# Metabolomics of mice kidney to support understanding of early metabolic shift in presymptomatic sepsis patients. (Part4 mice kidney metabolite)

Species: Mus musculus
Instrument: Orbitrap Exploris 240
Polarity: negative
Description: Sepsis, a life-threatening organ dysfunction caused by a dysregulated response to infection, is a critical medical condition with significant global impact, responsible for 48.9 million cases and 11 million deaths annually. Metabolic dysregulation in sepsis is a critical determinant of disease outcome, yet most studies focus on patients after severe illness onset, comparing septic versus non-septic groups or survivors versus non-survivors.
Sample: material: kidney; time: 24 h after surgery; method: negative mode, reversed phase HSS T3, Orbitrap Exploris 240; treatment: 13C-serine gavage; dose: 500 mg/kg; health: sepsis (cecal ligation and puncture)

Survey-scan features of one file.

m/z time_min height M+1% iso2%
494.230 6.85 1.0e5 - -
646.349 6.85 9.9e4 - -
477.239 6.85 9.3e4 - -
413.130 6.85 8.7e4 - -
402.021 6.85 8.7e4 - -
735.418 6.85 8.6e4 - -
670.300 6.85 8.3e4 - -
644.207 6.85 8.2e4 - -
367.052 6.85 8.1e4 - -
387.225 6.85 7.5e4 - -
313.132 6.85 7.3e4 - -
543.315 6.85 7.1e4 - -
809.401 6.85 7.0e4 - -
331.036 6.85 6.7e4 - -
420.083 6.85 6.5e4 - -
204.070 6.85 6.5e4 - -
445.068 6.85 6.1e4 - -
563.194 6.85 5.9e4 - -
404.017 6.85 5.8e4 - -
377.041 6.85 5.8e4 - -
745.447 6.85 5.5e4 - -
490.216 6.85 4.9e4 - -
376.073 6.85 4.9e4 - -
472.228 6.85 4.7e4 - -
594.330 6.85 4.6e4 - -
421.223 6.86 2.4e5 20 34
663.409 6.86 2.3e5 33 -
385.246 6.86 1.7e5 - -
431.251 6.86 1.6e5 - -
448.241 6.86 1.5e5 - -
542.245 6.86 9.2e4 - -
578.356 6.86 8.8e4 - -
474.239 6.86 6.9e4 - -
418.084 6.86 6.2e4 - -
444.226 6.86 4.6e4 - -
491.248 6.86 4.5e4 - -
506.275 6.87 2.7e5 - -
415.256 6.87 1.7e5 27 -
394.198 6.87 1.3e5 - -
348.193 6.87 1.3e5 - -
340.224 6.87 1.1e5 - -
529.281 6.87 1.0e5 40 -
357.948 6.87 9.2e4 - -
311.943 6.87 8.4e4 - -
516.267 6.87 7.2e4 - -
428.251 6.87 7.1e4 - -
403.028 6.87 5.3e4 - -
411.188 6.87 5.0e4 - -
429.236 6.88 2.4e5 25 -
470.299 6.88 1.5e5 - -
516.304 6.88 1.5e5 - -
533.293 6.88 1.3e5 - -
462.186 6.88 1.2e5 - -
384.170 6.88 1.2e5 - -
557.244 6.88 9.5e4 - -
555.351 6.88 9.3e4 - -
575.354 6.88 6.7e4 - -
752.363 6.88 5.7e4 79 -
102.933 6.88 4.7e4 - -
347.134 6.88 4.7e4 - -
474.257 6.88 4.4e4 - -
371.230 6.89 2.1e5 - -
350.151 6.89 1.3e5 - -
521.299 6.89 1.1e5 - -
172.098 6.89 8.6e4 - -
584.236 6.89 8.0e4 - -
357.214 6.90 2.9e5 18 -
357.128 6.90 2.0e5 - -
243.135 6.90 1.8e5 - -
362.208 6.90 1.4e5 - -
198.114 6.90 9.3e4 - -
586.272 6.90 6.8e4 - -
279.112 6.90 6.7e4 - -
403.199 6.90 5.3e4 - -
518.283 6.90 5.1e4 - -
564.318 6.91 3.1e5 30 39
401.240 6.91 2.0e5 27 -
428.201 6.91 1.6e5 20 -
574.346 6.91 1.3e5 - -
444.197 6.91 1.2e5 - -
131.071 6.91 4.6e4 - -
519.208 6.91 4.4e4 - -
516.286 6.92 3.4e5 - -
528.341 6.92 2.5e5 - -
626.352 6.92 2.0e5 33 -
456.063 6.92 1.9e5 - -
591.336 6.92 1.7e5 - -
437.217 6.92 1.7e5 32 32
372.214 6.92 1.6e5 - -
658.321 6.92 1.5e5 - -
405.214 6.92 1.5e5 21 -
726.308 6.92 1.4e5 - -
675.311 6.92 1.4e5 - -
648.292 6.92 1.3e5 - -
414.186 6.92 1.3e5 - -
206.082 6.92 1.2e5 - -
446.034 6.92 8.3e4 - -
650.813 6.92 6.8e4 - -
425.133 6.92 5.7e4 - -
460.224 6.92 5.1e4 - -
